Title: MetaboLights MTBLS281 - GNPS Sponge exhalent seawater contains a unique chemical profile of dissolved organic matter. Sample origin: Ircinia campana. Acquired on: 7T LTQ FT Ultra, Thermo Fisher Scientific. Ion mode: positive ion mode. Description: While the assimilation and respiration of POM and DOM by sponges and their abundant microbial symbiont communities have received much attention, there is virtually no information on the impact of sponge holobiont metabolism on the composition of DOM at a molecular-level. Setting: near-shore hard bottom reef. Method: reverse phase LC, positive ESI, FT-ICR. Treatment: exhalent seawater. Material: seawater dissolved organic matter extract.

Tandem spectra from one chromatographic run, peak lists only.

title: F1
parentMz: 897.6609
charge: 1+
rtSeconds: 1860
peakList:
  - [481.0158, 51]
  - [512.3665, 26]
  - [521.5880, 41]
  - [530.2095, 26]
  - [562.2929, 27]
  - [564.5602, 79]
  - [566.6792, 39]
  - [571.3599, 29]
  - [674.8976, 79]
  - [733.7912, 28]
  - [735.3676, 31]
  - [738.6973, 40]
  - [751.4711, 66]
  - [761.8354, 31]
  - [829.4913, 27]
  - [835.4456, 59]
  - [837.6011, 50]
  - [839.7826, 52]
  - [860.6158, 35]
  - [861.4251, 86]
  - [864.7263, 71]
  - [879.3232, 100]

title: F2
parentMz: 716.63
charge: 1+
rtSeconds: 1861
peakList:
  - [273.8459, 23]
  - [312.2151, 45]
  - [353.2440, 46]
  - [384.4404, 41]
  - [429.0790, 41]
  - [470.3212, 46]
  - [478.4907, 28]
  - [502.1544, 34]
  - [544.6151, 24]
  - [557.1245, 26]
  - [558.4945, 31]
  - [586.2825, 22]
  - [600.4733, 38]
  - [627.7614, 34]
  - [628.5062, 33]
  - [634.4542, 42]
  - [636.5111, 38]
  - [658.5164, 63]
  - [669.8138, 40]
  - [670.4858, 41]
  - [671.2694, 100]
  - [674.1410, 33]
  - [680.2229, 48]
  - [681.2625, 80]
  - [683.9930, 22]
  - [688.9767, 28]
  - [698.1154, 59]
  - [698.7819, 26]

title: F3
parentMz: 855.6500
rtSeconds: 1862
peakList:
  - [254.2021, 16]
  - [316.2001, 14]
  - [343.1002, 66]
  - [367.1521, 25]
  - [370.2877, 52]
  - [376.4514, 100]
  - [393.4237, 26]
  - [423.3983, 53]
  - [431.7397, 27]
  - [438.4458, 17]
  - [480.1445, 45]
  - [498.1307, 73]
  - [498.6961, 25]
  - [507.1425, 50]
  - [515.3593, 14]
  - [517.0815, 41]
  - [521.4167, 6]
  - [541.2958, 24]
  - [565.2257, 14]
  - [568.3792, 15]
  - [590.2625, 46]
  - [629.2823, 38]
  - [694.8626, 19]
  - [709.6218, 21]
  - [718.6959, 97]
  - [727.4443, 16]
  - [771.0780, 40]
  - [809.2272, 40]

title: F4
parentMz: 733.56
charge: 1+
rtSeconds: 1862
peakList:
  - [231.0827, 35]
  - [265.3234, 30]
  - [275.0274, 71]
  - [340.0823, 39]
  - [341.3497, 46]
  - [377.1378, 36]
  - [389.4509, 32]
  - [443.1742, 51]
  - [447.1311, 41]
  - [474.4694, 52]
  - [515.3202, 46]
  - [531.4407, 45]
  - [546.3691, 33]
  - [550.8456, 35]
  - [572.1547, 27]
  - [581.0377, 30]
  - [605.4274, 63]
  - [606.1795, 84]
  - [635.3287, 27]
  - [645.5375, 33]
  - [658.3387, 54]
  - [687.0541, 81]
  - [689.3250, 46]
  - [689.8438, 28]
  - [695.1235, 29]
  - [705.6416, 60]
  - [715.4289, 35]
  - [716.0793, 100]

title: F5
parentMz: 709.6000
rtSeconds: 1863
peakList:
  - [338.0465, 31]
  - [361.4040, 36]
  - [377.0299, 50]
  - [414.0230, 38]
  - [440.4047, 28]
  - [466.8411, 57]
  - [468.1445, 31]
  - [482.1483, 26]
  - [504.8238, 24]
  - [523.5966, 25]
  - [526.5630, 33]
  - [535.7946, 29]
  - [577.4290, 22]
  - [605.5065, 29]
  - [608.1529, 42]
  - [624.2951, 30]
  - [632.0317, 73]
  - [636.9468, 29]
  - [641.2015, 66]
  - [642.3137, 32]
  - [648.5090, 29]
  - [649.5841, 45]
  - [663.6439, 58]
  - [664.3447, 35]
  - [666.3779, 100]
  - [673.3823, 32]
  - [682.3899, 31]
  - [691.5681, 84]

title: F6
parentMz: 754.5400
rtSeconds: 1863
peakList:
  - [227.1358, 6]
  - [329.3045, 7]
  - [370.4235, 10]
  - [404.2857, 7]
  - [406.3372, 16]
  - [436.0970, 8]
  - [440.1671, 10]
  - [443.4117, 8]
  - [465.3926, 8]
  - [469.5043, 7]
  - [481.2523, 8]
  - [499.9274, 8]
  - [505.8066, 8]
  - [507.5642, 8]
  - [548.2496, 7]
  - [569.2226, 6]
  - [571.4408, 15]
  - [581.9525, 14]
  - [613.4739, 9]
  - [622.1652, 6]
  - [624.4848, 11]
  - [629.0054, 7]
  - [641.5628, 10]
  - [673.2202, 7]
  - [695.4289, 100]
  - [708.1102, 31]
  - [713.3253, 8]
  - [736.5356, 31]

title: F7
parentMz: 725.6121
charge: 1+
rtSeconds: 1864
peakList:
  - [204.0319, 14]
  - [271.0803, 20]
  - [300.1348, 12]
  - [320.1372, 17]
  - [375.1063, 21]
  - [388.2448, 16]
  - [431.0688, 100]
  - [432.2431, 67]
  - [442.4750, 16]
  - [449.7585, 13]
  - [474.0852, 24]
  - [490.1149, 15]
  - [503.4482, 13]
  - [525.3456, 23]
  - [551.2810, 15]
  - [594.2546, 17]
  - [606.0500, 12]
  - [610.4966, 43]
  - [658.2278, 39]
  - [666.5718, 20]
  - [671.4304, 16]
  - [680.1240, 24]
  - [682.8979, 12]
  - [683.4446, 31]
  - [684.1626, 15]
  - [687.8643, 14]
  - [692.2163, 14]
  - [708.5421, 58]

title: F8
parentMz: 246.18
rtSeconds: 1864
peakList:
  - [136.0582, 9]
  - [160.0785, 14]
  - [161.0220, 5]
  - [162.1595, 12]
  - [164.0371, 5]
  - [172.1173, 5]
  - [173.1854, 9]
  - [174.1494, 8]
  - [174.9624, 11]
  - [176.0951, 10]
  - [177.0953, 9]
  - [186.1006, 5]
  - [187.1123, 13]
  - [188.1066, 10]
  - [189.9966, 27]
  - [200.1568, 15]
  - [202.0464, 29]
  - [203.2262, 15]
  - [204.0831, 45]
  - [213.9893, 11]
  - [215.1990, 8]
  - [215.9895, 18]
  - [218.1111, 26]
  - [219.0200, 10]
  - [228.1458, 100]
  - [229.0901, 49]
  - [230.0305, 15]
  - [231.1444, 24]

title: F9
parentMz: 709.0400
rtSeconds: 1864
peakList:
  - [250.2458, 11]
  - [266.0643, 8]
  - [299.1846, 8]
  - [369.4185, 10]
  - [403.3087, 8]
  - [410.7687, 7]
  - [441.1156, 12]
  - [466.5612, 11]
  - [505.3473, 11]
  - [513.6662, 7]
  - [537.2159, 9]
  - [547.5082, 11]
  - [549.5329, 17]
  - [565.3076, 8]
  - [573.0988, 14]
  - [594.6174, 9]
  - [608.3282, 8]
  - [633.8228, 8]
  - [646.2670, 8]
  - [657.0349, 20]
  - [663.4235, 100]
  - [664.3503, 26]
  - [665.1795, 13]
  - [665.7526, 21]
  - [673.4362, 8]
  - [687.1920, 17]
  - [690.7268, 9]
  - [691.3994, 10]

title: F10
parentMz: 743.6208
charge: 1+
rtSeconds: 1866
peakList:
  - [345.0713, 50]
  - [393.0312, 35]
  - [409.1954, 26]
  - [415.0625, 28]
  - [455.2138, 45]
  - [480.1681, 23]
  - [489.3427, 30]
  - [530.6506, 40]
  - [555.7473, 24]
  - [569.7016, 58]
  - [613.5164, 45]
  - [623.3486, 43]
  - [625.1013, 24]
  - [631.5108, 42]
  - [634.3279, 33]
  - [654.9863, 20]
  - [676.2018, 29]
  - [683.4045, 45]
  - [684.4319, 46]
  - [686.6668, 27]
  - [687.3911, 38]
  - [697.8371, 32]
  - [699.3995, 44]
  - [700.1175, 27]
  - [711.5217, 28]
  - [725.0374, 45]
  - [725.6213, 55]
  - [726.4155, 100]

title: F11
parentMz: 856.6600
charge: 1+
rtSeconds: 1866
peakList:
  - [375.0471, 2]
  - [425.9496, 3]
  - [449.0767, 4]
  - [457.4634, 8]
  - [463.2144, 2]
  - [469.9872, 4]
  - [490.2173, 4]
  - [513.0904, 7]
  - [516.2270, 2]
  - [523.2889, 5]
  - [533.1151, 8]
  - [534.1198, 6]
  - [552.5443, 4]
  - [638.1605, 5]
  - [669.4402, 2]
  - [687.3439, 6]
  - [736.2904, 3]
  - [754.6375, 19]
  - [768.3180, 4]
  - [772.5133, 6]
  - [776.5182, 6]
  - [787.3438, 4]
  - [788.9501, 2]
  - [794.3379, 4]
  - [799.2145, 3]
  - [838.2800, 12]
  - [839.1697, 6]
  - [856.6564, 100]

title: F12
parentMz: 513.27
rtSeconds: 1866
peakList:
  - [241.0815, 36]
  - [288.3398, 10]
  - [295.2103, 65]
  - [309.1635, 7]
  - [353.3247, 7]
  - [363.2592, 8]
  - [370.3696, 10]
  - [384.1667, 8]
  - [419.4203, 7]
  - [438.3927, 7]
  - [439.1409, 10]
  - [441.1784, 62]
  - [442.1964, 26]
  - [451.2421, 10]
  - [453.1688, 8]
  - [454.4715, 8]
  - [467.0826, 20]
  - [468.8531, 25]
  - [469.4285, 15]
  - [470.2992, 27]
  - [472.3503, 10]
  - [483.2844, 25]
  - [485.4048, 30]
  - [492.5621, 14]
  - [494.1429, 9]
  - [495.3475, 100]
  - [496.2083, 56]
  - [497.2474, 13]

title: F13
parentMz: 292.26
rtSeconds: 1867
peakList:
  - [124.0118, 2]
  - [177.0994, 2]
  - [191.1219, 2]
  - [206.1216, 2]
  - [207.8480, 2]
  - [218.0435, 2]
  - [219.1402, 100]
  - [221.1488, 2]
  - [222.2140, 2]
  - [224.1933, 2]
  - [232.1117, 4]
  - [233.0897, 4]
  - [234.2406, 2]
  - [235.1740, 2]
  - [246.1866, 3]
  - [247.1059, 2]
  - [248.1150, 4]
  - [249.0419, 4]
  - [250.2708, 4]
  - [251.1875, 4]
  - [252.1347, 2]
  - [262.2128, 3]
  - [263.2253, 3]
  - [264.2298, 9]
  - [274.1118, 21]
  - [275.1156, 14]
  - [276.1073, 2]
  - [277.3095, 3]

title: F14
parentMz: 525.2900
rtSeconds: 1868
peakList:
  - [313.1925, 2]
  - [334.1636, 2]
  - [337.3310, 3]
  - [354.3207, 3]
  - [365.3022, 3]
  - [386.2135, 3]
  - [399.2963, 2]
  - [420.9926, 3]
  - [423.6735, 2]
  - [430.1597, 2]
  - [437.8067, 2]
  - [451.4398, 4]
  - [461.0711, 2]
  - [463.1864, 4]
  - [470.3679, 2]
  - [478.7788, 5]
  - [480.4572, 3]
  - [481.2917, 7]
  - [482.1428, 7]
  - [490.1427, 4]
  - [495.2178, 3]
  - [496.4835, 2]
  - [497.4287, 3]
  - [501.9869, 4]
  - [506.4963, 4]
  - [507.2095, 23]
  - [508.1024, 6]
  - [525.2961, 100]

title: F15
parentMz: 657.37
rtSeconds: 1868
peakList:
  - [287.0872, 2]
  - [314.1555, 2]
  - [325.1528, 3]
  - [353.1412, 2]
  - [376.3495, 3]
  - [399.3090, 2]
  - [453.5145, 3]
  - [456.2213, 3]
  - [513.5114, 2]
  - [516.2798, 3]
  - [543.3268, 3]
  - [553.0483, 6]
  - [570.2113, 7]
  - [572.2315, 2]
  - [581.1614, 2]
  - [594.2627, 3]
  - [597.2083, 2]
  - [599.0580, 2]
  - [611.4958, 3]
  - [612.0762, 2]
  - [613.4617, 5]
  - [619.7605, 2]
  - [628.5349, 3]
  - [629.4872, 2]
  - [638.8299, 4]
  - [639.3762, 10]
  - [640.5723, 2]
  - [657.3661, 100]

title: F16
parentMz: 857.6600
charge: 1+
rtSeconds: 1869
peakList:
  - [319.0955, 20]
  - [343.0549, 9]
  - [364.2148, 10]
  - [414.1687, 38]
  - [457.4714, 60]
  - [497.4865, 27]
  - [506.1485, 24]
  - [548.0377, 22]
  - [558.0395, 11]
  - [561.1281, 11]
  - [569.6074, 44]
  - [573.6408, 42]
  - [587.1984, 12]
  - [593.9758, 9]
  - [645.4470, 13]
  - [719.3366, 15]
  - [725.3542, 97]
  - [729.4808, 72]
  - [757.0472, 63]
  - [774.5410, 12]
  - [775.6965, 12]
  - [797.5798, 24]
  - [801.6777, 51]
  - [811.3491, 59]
  - [813.2784, 18]
  - [815.5874, 100]
  - [821.6357, 49]
  - [839.1369, 27]

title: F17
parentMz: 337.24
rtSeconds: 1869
peakList:
  - [177.9368, 5]
  - [191.0450, 5]
  - [211.2016, 6]
  - [242.1763, 6]
  - [250.2315, 5]
  - [252.0295, 5]
  - [253.0844, 5]
  - [262.9652, 7]
  - [264.0320, 8]
  - [269.2145, 6]
  - [274.9930, 9]
  - [277.1499, 13]
  - [278.0520, 17]
  - [279.1390, 9]
  - [291.2100, 17]
  - [292.0240, 10]
  - [293.1444, 13]
  - [294.1017, 17]
  - [295.2085, 10]
  - [296.2116, 11]
  - [305.0335, 10]
  - [307.1672, 7]
  - [309.0948, 25]
  - [310.3004, 10]
  - [319.1476, 100]
  - [320.1414, 54]
  - [323.1859, 8]
  - [327.8379, 11]

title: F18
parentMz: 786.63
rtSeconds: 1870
peakList:
  - [324.0288, 9]
  - [328.9839, 10]
  - [396.9278, 14]
  - [426.3004, 11]
  - [450.0045, 12]
  - [455.3188, 12]
  - [464.4211, 21]
  - [474.4940, 9]
  - [508.3451, 9]
  - [558.4780, 33]
  - [564.9966, 14]
  - [578.9751, 20]
  - [600.9359, 10]
  - [607.3975, 18]
  - [631.2285, 11]
  - [645.7228, 12]
  - [663.2668, 100]
  - [684.0843, 74]
  - [706.0635, 17]
  - [717.8392, 10]
  - [728.6827, 18]
  - [738.2036, 11]
  - [740.2197, 11]
  - [743.9251, 29]
  - [744.7889, 19]
  - [750.1540, 17]
  - [768.3546, 24]
  - [769.5776, 13]

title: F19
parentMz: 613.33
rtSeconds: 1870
peakList:
  - [206.1985, 2]
  - [278.0208, 1]
  - [318.1718, 2]
  - [324.9774, 1]
  - [371.4183, 1]
  - [381.1747, 1]
  - [423.4079, 1]
  - [427.0383, 2]
  - [430.2256, 1]
  - [439.0399, 2]
  - [453.4498, 1]
  - [469.8983, 1]
  - [477.5075, 1]
  - [507.3347, 1]
  - [509.4428, 1]
  - [515.4625, 1]
  - [540.4691, 2]
  - [541.4985, 1]
  - [544.8906, 2]
  - [551.6100, 2]
  - [567.0501, 7]
  - [567.8884, 2]
  - [573.1804, 1]
  - [577.4529, 2]
  - [595.2795, 6]
  - [596.0943, 2]
  - [597.2634, 2]
  - [613.3313, 100]

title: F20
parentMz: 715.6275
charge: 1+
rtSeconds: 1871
peakList:
  - [244.1291, 30]
  - [310.1815, 32]
  - [349.7628, 24]
  - [355.0542, 34]
  - [391.4794, 51]
  - [416.0557, 34]
  - [470.3191, 31]
  - [515.7397, 100]
  - [535.3258, 42]
  - [546.4067, 31]
  - [569.5214, 65]
  - [575.4791, 27]
  - [579.3831, 27]
  - [589.7628, 40]
  - [596.1173, 98]
  - [598.4597, 35]
  - [599.9660, 32]
  - [614.6147, 24]
  - [621.6428, 25]
  - [641.0594, 26]
  - [657.5303, 68]
  - [669.0822, 52]
  - [672.4721, 47]
  - [677.4189, 37]
  - [687.4082, 56]
  - [688.3155, 64]
  - [697.4764, 83]
  - [698.3986, 66]

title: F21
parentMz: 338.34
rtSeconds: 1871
peakList:
  - [111.0703, 3]
  - [135.1063, 4]
  - [149.0455, 5]
  - [151.1412, 5]
  - [156.0710, 3]
  - [163.0664, 5]
  - [176.9951, 4]
  - [184.0311, 3]
  - [198.1128, 5]
  - [226.1472, 6]
  - [240.1536, 9]
  - [254.1592, 3]
  - [268.2579, 3]
  - [279.0693, 9]
  - [282.3181, 4]
  - [292.2485, 3]
  - [293.1960, 5]
  - [294.2563, 5]
  - [295.2438, 3]
  - [296.0965, 6]
  - [303.2463, 65]
  - [308.0547, 3]
  - [310.1328, 10]
  - [311.2182, 6]
  - [320.0892, 18]
  - [321.2062, 100]
  - [323.0942, 3]
  - [324.1996, 3]

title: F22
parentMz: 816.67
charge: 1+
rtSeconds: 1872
peakList:
  - [295.0186, 11]
  - [427.4126, 6]
  - [465.2661, 7]
  - [488.2784, 5]
  - [498.5092, 5]
  - [501.1439, 11]
  - [539.4495, 5]
  - [551.2382, 7]
  - [590.3113, 6]
  - [607.5119, 8]
  - [644.3295, 11]
  - [652.5638, 6]
  - [682.4125, 5]
  - [725.0411, 18]
  - [726.0658, 19]
  - [726.6523, 15]
  - [730.3281, 8]
  - [733.5428, 6]
  - [753.6155, 6]
  - [756.6459, 13]
  - [758.4348, 100]
  - [762.7159, 12]
  - [769.8795, 12]
  - [772.4265, 12]
  - [774.1114, 36]
  - [774.9078, 17]
  - [776.0669, 8]
  - [800.3016, 12]

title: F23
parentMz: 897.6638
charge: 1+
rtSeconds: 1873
peakList:
  - [290.1461, 15]
  - [319.2445, 9]
  - [443.0374, 11]
  - [479.1145, 13]
  - [492.0721, 19]
  - [498.5594, 16]
  - [521.2225, 16]
  - [544.2791, 8]
  - [568.6149, 9]
  - [588.3084, 19]
  - [614.3155, 21]
  - [628.1977, 10]
  - [677.6242, 9]
  - [699.1494, 28]
  - [773.0478, 9]
  - [780.4613, 9]
  - [781.5968, 22]
  - [791.9567, 12]
  - [800.5004, 15]
  - [804.4178, 10]
  - [818.7288, 19]
  - [825.2949, 8]
  - [835.0542, 26]
  - [837.5439, 21]
  - [839.9785, 26]
  - [860.1456, 25]
  - [880.1984, 100]
  - [880.9165, 9]

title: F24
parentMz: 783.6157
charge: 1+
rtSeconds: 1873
peakList:
  - [289.1643, 13]
  - [340.3748, 15]
  - [342.7518, 13]
  - [427.3669, 20]
  - [445.7035, 46]
  - [460.2589, 21]
  - [467.2053, 43]
  - [468.3729, 14]
  - [518.2805, 20]
  - [527.6077, 12]
  - [529.3179, 17]
  - [543.5598, 18]
  - [551.1208, 14]
  - [553.6619, 33]
  - [621.0532, 18]
  - [630.8582, 24]
  - [639.6071, 37]
  - [651.2044, 29]
  - [655.5797, 15]
  - [669.0803, 13]
  - [691.0901, 19]
  - [709.5668, 23]
  - [711.5340, 20]
  - [729.4237, 14]
  - [737.8191, 19]
  - [739.1161, 42]
  - [755.4732, 24]
  - [765.4628, 100]

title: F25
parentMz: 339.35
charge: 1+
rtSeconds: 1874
peakList:
  - [121.0087, 4]
  - [125.1580, 5]
  - [151.1075, 5]
  - [171.0784, 5]
  - [177.0697, 4]
  - [198.1353, 7]
  - [213.1396, 6]
  - [227.2349, 6]
  - [233.1241, 5]
  - [241.2140, 5]
  - [254.3009, 7]
  - [255.2184, 6]
  - [280.1300, 7]
  - [283.1520, 6]
  - [293.1300, 6]
  - [294.1845, 10]
  - [295.1930, 10]
  - [296.2515, 9]
  - [297.1588, 6]
  - [303.3522, 27]
  - [304.2690, 61]
  - [310.1437, 5]
  - [311.2127, 9]
  - [312.2250, 9]
  - [321.1172, 49]
  - [322.2058, 100]
  - [324.1642, 8]
  - [325.3675, 5]

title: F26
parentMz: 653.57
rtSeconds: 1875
peakList:
  - [226.2294, 45]
  - [259.1640, 28]
  - [271.2287, 57]
  - [287.1555, 32]
  - [329.0711, 31]
  - [334.2592, 33]
  - [379.1470, 29]
  - [389.3951, 30]
  - [396.1309, 39]
  - [402.3416, 46]
  - [418.2273, 32]
  - [468.1366, 45]
  - [505.1976, 55]
  - [507.4579, 53]
  - [525.4610, 76]
  - [530.1490, 32]
  - [555.1292, 39]
  - [559.2338, 51]
  - [572.2953, 33]
  - [585.4711, 70]
  - [587.3523, 37]
  - [594.2986, 46]
  - [595.3553, 34]
  - [607.4598, 100]
  - [617.4390, 41]
  - [618.1473, 97]
  - [625.4770, 41]
  - [636.3759, 46]

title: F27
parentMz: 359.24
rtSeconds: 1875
peakList:
  - [199.0522, 10]
  - [216.0874, 12]
  - [219.1290, 9]
  - [245.9371, 10]
  - [260.0270, 9]
  - [277.1273, 8]
  - [282.1590, 10]
  - [284.0241, 8]
  - [286.1297, 19]
  - [286.8919, 8]
  - [288.1207, 11]
  - [298.3033, 10]
  - [300.1646, 31]
  - [301.0486, 11]
  - [313.1977, 18]
  - [314.0977, 43]
  - [315.2740, 26]
  - [316.2131, 30]
  - [317.2196, 13]
  - [323.1973, 8]
  - [328.0530, 8]
  - [330.2569, 18]
  - [331.1000, 23]
  - [332.1314, 21]
  - [340.0992, 47]
  - [341.2084, 100]
  - [342.2958, 66]
  - [345.0425, 9]

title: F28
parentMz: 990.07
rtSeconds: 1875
peakList:
  - [363.7978, 79]
  - [424.2365, 91]
  - [451.1140, 31]
  - [495.5000, 5]
  - [502.4562, 20]
  - [531.5303, 24]
  - [549.2321, 83]
  - [561.2029, 16]
  - [581.5833, 9]
  - [613.5357, 21]
  - [624.4054, 51]
  - [635.3777, 19]
  - [645.4180, 100]
  - [651.6981, 49]
  - [732.5623, 67]
  - [848.4662, 29]
  - [864.1122, 34]
  - [871.0579, 20]
  - [883.7102, 12]
  - [904.2803, 15]
  - [920.9456, 48]
  - [925.8180, 48]
  - [943.7943, 28]
  - [959.8499, 67]
  - [961.2318, 84]

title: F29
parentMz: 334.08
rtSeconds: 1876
peakList:
  - [243.1440, 13]
  - [244.2420, 13]
  - [245.9940, 14]
  - [260.1577, 15]
  - [262.1256, 13]
  - [272.2048, 17]
  - [274.1741, 48]
  - [275.1487, 14]
  - [288.1579, 39]
  - [289.1466, 43]
  - [290.1791, 27]
  - [291.1936, 24]
  - [292.1134, 18]
  - [298.2836, 12]
  - [306.2144, 46]
  - [315.2006, 66]
  - [316.1776, 100]
  - [317.1829, 34]

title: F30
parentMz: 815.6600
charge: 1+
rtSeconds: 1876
peakList:
  - [253.2144, 7]
  - [302.0532, 6]
  - [383.1773, 8]
  - [397.2781, 12]
  - [404.0645, 8]
  - [413.4788, 7]
  - [425.2358, 4]
  - [467.2008, 4]
  - [481.3916, 5]
  - [497.1241, 4]
  - [505.1652, 5]
  - [509.5912, 8]
  - [533.3447, 4]
  - [577.3179, 5]
  - [584.3878, 8]
  - [625.3777, 7]
  - [630.1710, 5]
  - [655.5300, 4]
  - [675.5330, 5]
  - [689.1938, 4]
  - [698.2279, 11]
  - [703.2405, 9]
  - [725.3497, 19]
  - [757.4158, 100]
  - [758.1811, 6]
  - [769.2949, 12]
  - [773.4511, 48]
  - [797.4118, 12]
